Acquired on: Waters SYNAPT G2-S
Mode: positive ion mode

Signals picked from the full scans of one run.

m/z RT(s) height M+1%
284.295 570 2.3e2 -
222.122 570 2.2e2 -
233.120 570 2.1e2 -
143.973 570 1.7e2 -
172.126 570 1.6e2 -
100.503 570 1.6e2 -
162.095 570 8.2e1 -
199.175 572 3.6e2 -
235.126 572 2.6e2 -
155.064 572 1.7e2 -
262.855 572 1.6e2 -
111.961 572 1.5e2 -
90.500 573 3.4e2 -
233.109 573 3.4e2 -
203.101 573 3.3e2 -
161.090 573 3.2e2 -
245.133 573 3.0e2 -
223.126 573 2.0e2 -
149.053 573 1.8e2 -
225.907 573 1.8e2 -
89.933 575 2.7e2 -
195.132 575 2.0e2 -
189.159 575 1.3e2 -
284.235 577 3.1e2 -
213.105 577 2.9e2 -
317.050 577 2.7e2 -
191.100 577 2.7e2 -
92.958 577 2.2e2 -
216.125 577 1.8e2 -
131.944 577 1.6e2 -
181.927 577 1.5e2 -
249.181 578 2.9e2 -
143.953 578 2.3e2 -
469.171 578 1.7e2 -
290.857 578 1.5e2 -
121.095 578 1.1e2 -
112.949 579 4.2e2 -
195.907 579 3.6e2 -
236.163 579 3.5e2 -
149.016 579 3.3e2 -
308.201 579 2.9e2 -
208.939 579 2.3e2 -
281.101 579 1.9e2 -
504.286 579 1.7e2 -
193.116 579 1.7e2 -
189.086 579 1.5e2 -
228.195 580 2.5e2 -
268.186 580 2.5e2 -
275.086 580 2.2e2 -
395.209 580 1.7e2 -
181.102 583 2.0e2 -
175.142 583 3.3e2 -
193.155 583 3.3e2 -
228.191 583 3.1e2 -
483.161 583 2.7e2 -
211.165 583 2.7e2 -
491.292 583 2.0e2 -
281.173 583 1.9e2 -
185.109 584 2.3e2 -
149.127 584 1.7e2 -
271.150 584 1.4e2 -
193.152 585 4.0e2 -
261.129 585 3.5e2 -
199.174 585 2.9e2 -
90.500 585 2.7e2 -
156.035 585 2.5e2 -
211.125 585 2.5e2 -
97.954 585 2.5e2 -
109.961 585 2.3e2 -
170.090 585 2.3e2 -
267.153 585 2.2e2 -
247.890 585 2.1e2 -
93.063 585 1.8e2 -
187.120 585 1.4e2 -
209.150 585 1.2e2 -
337.255 586 4.0e2 -
140.988 586 3.6e2 -
207.133 586 2.1e2 -
161.125 586 1.9e2 -
213.884 586 1.6e2 -
190.927 587 3.6e2 -
413.296 587 3.5e2 -
219.052 587 2.5e2 -
249.142 587 2.4e2 -
135.110 587 2.0e2 -
163.105 587 2.0e2 -
179.101 587 1.7e2 -
158.954 587 1.6e2 -
507.265 587 1.4e2 -
233.072 588 4.0e2 -
157.076 588 3.6e2 -
309.207 588 2.9e2 -
203.100 588 2.3e2 -
153.084 588 1.9e2 -
492.298 588 8.0e1 -
233.075 589 2.7e2 -
195.908 589 2.5e2 -
251.122 589 2.3e2 -
131.943 589 2.2e2 -
173.090 589 1.7e2 -
